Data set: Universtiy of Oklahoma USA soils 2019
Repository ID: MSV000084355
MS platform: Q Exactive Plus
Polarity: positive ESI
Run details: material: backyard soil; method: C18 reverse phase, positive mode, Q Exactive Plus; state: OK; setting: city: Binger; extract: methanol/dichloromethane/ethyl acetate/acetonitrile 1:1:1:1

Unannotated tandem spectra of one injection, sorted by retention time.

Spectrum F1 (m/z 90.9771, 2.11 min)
56.9655:100 79.0184:14 88.0237:7

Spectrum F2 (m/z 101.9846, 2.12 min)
56.9655:100 70.0132:14 79.0184:55 88.0236:23

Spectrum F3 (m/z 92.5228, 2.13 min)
60.9584:100 81.0148:19 90.0199:5

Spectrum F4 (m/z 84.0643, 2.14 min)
56.0502:100 60.9584:22 72.0284:23 81.0337:7

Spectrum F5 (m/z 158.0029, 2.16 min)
78.9976:23 97.0079:67 98.9757:8 106.9922:59 116.9861:9 125.0026:100 130.0081:4 134.9963:7

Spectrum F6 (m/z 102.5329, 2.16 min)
56.9655:100 70.0131:12 79.0184:50 88.0236:24

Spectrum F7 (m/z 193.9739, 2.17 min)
58.0658:24 107.0494:17 135.0440:100

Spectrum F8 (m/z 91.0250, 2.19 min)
56.9655:100 79.0183:16 88.0234:6

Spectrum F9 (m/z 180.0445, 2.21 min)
56.9655:29 97.9916:9 116.0019:6 156.9742:13 174.9848:100

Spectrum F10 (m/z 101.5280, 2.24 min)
56.9655:100 70.0131:17 79.0183:56 88.0235:18

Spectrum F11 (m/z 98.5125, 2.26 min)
56.9655:100 87.0044:13

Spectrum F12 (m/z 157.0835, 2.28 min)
53.9398:7 56.9655:100 74.9316:4 74.9381:14 92.9484:4 97.9917:19 115.9642:25 116.0020:10 126.9557:5 133.9742:6 157.0849:6

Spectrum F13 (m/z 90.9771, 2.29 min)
56.9655:100 79.0184:14 88.0235:6

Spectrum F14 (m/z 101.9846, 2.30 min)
56.9655:100 70.0131:14 79.0184:49 88.0235:23

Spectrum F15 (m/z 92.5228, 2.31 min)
60.9584:100 81.0149:14 90.0200:11

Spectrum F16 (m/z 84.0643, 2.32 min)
56.0502:100 60.9583:17 72.0284:18

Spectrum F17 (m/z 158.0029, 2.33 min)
56.9655:4 78.9975:21 97.0079:64 98.9758:5 106.9922:57 116.9859:5 125.0026:100 148.0186:5

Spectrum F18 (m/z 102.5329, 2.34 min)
56.9655:100 70.0131:10 79.0184:36 88.0235:19

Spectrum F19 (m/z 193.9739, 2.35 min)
58.0658:23 107.0494:18 135.0440:100

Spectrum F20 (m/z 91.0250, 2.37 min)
56.9655:100 79.0183:15 88.0236:7

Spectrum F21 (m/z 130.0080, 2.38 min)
60.9870:4 74.0242:4 78.9975:19 84.0448:13 88.9530:25 97.0079:100 106.9634:6 120.0236:26

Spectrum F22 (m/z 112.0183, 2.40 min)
56.9655:38 61.0403:16 68.0080:26 70.9423:17 77.0133:64 84.0812:5 86.0184:32 88.0045:8 88.9527:4 89.0023:100 98.0075:63

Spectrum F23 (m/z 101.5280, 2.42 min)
56.9655:100 70.0131:18 79.0183:55 88.0235:18

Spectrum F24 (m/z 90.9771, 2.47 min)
56.9655:100 70.0132:5 79.0183:11 88.0236:6

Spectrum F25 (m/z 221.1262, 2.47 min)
90.9770:40 156.9744:13 174.9849:100 179.9903:8 194.1149:8 198.0009:40 221.1267:16

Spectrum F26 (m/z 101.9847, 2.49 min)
56.9655:100 70.0131:15 79.0184:55 88.0235:25

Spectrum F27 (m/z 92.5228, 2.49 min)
60.9583:100 81.0148:19 90.0198:8

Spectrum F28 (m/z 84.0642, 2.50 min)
56.0502:100 60.9584:16 72.0284:14

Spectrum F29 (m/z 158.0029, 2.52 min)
78.9975:22 97.0079:67 106.9921:62 125.0025:100 130.0078:5 148.0180:4

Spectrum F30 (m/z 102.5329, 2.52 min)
56.9655:100 70.0131:12 79.0184:38 88.0236:19

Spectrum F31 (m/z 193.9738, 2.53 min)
58.0658:26 107.0494:18 135.0440:100

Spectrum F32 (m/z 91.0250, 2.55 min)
56.9655:100 79.0183:17 88.0234:9

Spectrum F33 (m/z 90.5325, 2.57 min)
56.9655:100 72.0813:4 79.0183:14 88.0235:5

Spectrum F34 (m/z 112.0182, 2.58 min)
56.9654:42 61.0403:15 68.0081:23 70.9424:14 77.0133:80 84.0815:5 86.0185:22 89.0023:100 95.0241:4 97.0098:6 98.0075:62 107.0127:6

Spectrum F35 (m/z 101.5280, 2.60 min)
56.9655:100 70.0131:18 79.0183:55 88.0235:16

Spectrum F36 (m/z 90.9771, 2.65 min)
56.9655:100 79.0184:13

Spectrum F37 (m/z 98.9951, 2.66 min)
56.9655:100 71.0497:13 72.9378:9 77.9992:9 79.0547:10 81.0702:5 87.0045:53 88.0046:11 96.0098:11

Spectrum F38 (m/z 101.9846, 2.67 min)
56.9655:100 70.0131:14 79.0184:50 88.0235:22

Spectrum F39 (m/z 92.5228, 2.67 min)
60.9584:100 81.0148:17 90.0201:4

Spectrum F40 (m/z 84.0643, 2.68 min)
56.0502:100 60.9583:9 72.0284:9

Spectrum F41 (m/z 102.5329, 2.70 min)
56.9655:100 70.0131:11 79.0184:36 88.0236:20

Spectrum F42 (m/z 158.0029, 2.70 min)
56.9655:5 78.9975:23 97.0079:67 106.9921:59 125.0025:100 130.0077:6 148.0183:6

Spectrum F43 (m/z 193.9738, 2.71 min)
58.0658:25 107.0494:18 135.0441:100

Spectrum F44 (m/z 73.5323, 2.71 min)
55.9542:4 56.0502:100 57.0342:41 57.0705:6 63.9441:5 71.0297:22

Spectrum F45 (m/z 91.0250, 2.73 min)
56.9655:100 79.0182:12 88.0236:8

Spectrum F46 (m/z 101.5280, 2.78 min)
56.9655:100 70.0131:19 79.0183:55 88.0235:18

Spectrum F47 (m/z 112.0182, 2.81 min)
56.9655:49 61.0403:18 68.0081:22 70.9425:11 77.0133:92 84.0813:5 86.0185:36 89.0024:100 95.0241:6 98.0076:67

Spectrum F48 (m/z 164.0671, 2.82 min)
81.9455:10 82.0142:20 84.9600:6 100.0246:100 116.9662:10 117.9662:9 118.0350:30 123.0402:11 139.9821:11 140.0295:5 140.9821:27 141.0247:68 164.0701:4

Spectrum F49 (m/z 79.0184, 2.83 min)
56.9655:100 63.9985:11 67.5105:19 76.5157:9 79.0220:6

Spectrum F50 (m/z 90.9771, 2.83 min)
56.9655:100 67.5106:17 76.5157:10 79.0184:23

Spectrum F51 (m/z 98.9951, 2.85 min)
56.9655:100 71.0496:11 72.9375:4 77.9991:4 81.0451:4 81.0704:5 87.0044:45

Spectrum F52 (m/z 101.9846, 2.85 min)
56.9655:100 70.0131:13 79.0184:49 88.0235:25

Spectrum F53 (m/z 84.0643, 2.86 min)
56.0502:100 60.9583:7 72.0285:7

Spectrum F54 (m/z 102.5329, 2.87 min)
56.9655:100 70.0131:12 79.0183:41 88.0236:20

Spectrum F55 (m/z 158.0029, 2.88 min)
78.9975:25 97.0079:69 106.9921:60 125.0025:100 130.0078:5 148.0183:6

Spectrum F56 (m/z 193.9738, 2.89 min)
58.0658:24 107.0493:18 135.0440:100

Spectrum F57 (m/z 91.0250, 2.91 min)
56.9655:100 79.0184:15 88.0237:9

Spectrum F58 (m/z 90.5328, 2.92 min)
56.9655:100 72.0813:4 79.0184:14 88.0238:8

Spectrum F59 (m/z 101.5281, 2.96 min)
56.9655:100 70.0131:18 79.0183:56 88.0235:16

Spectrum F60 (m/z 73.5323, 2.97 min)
56.0502:100 56.5452:4 57.0342:28 70.9269:19 71.0297:26

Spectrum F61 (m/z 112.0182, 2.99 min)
56.9655:40 61.0403:15 68.0080:36 70.9424:5 77.0133:86 84.0814:11 86.0184:23 89.0024:100 98.0076:58

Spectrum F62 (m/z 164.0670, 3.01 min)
56.9655:4 82.0142:17 84.9602:5 100.0246:100 116.9660:10 117.9660:10 118.0351:31 118.0650:4 123.0401:11 139.9822:5 140.0296:4 140.9818:25 141.0249:54 164.0697:4

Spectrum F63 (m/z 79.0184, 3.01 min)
56.9655:100 58.5051:5 63.9984:7 67.5106:14 71.7180:6 76.5157:4 79.0220:23
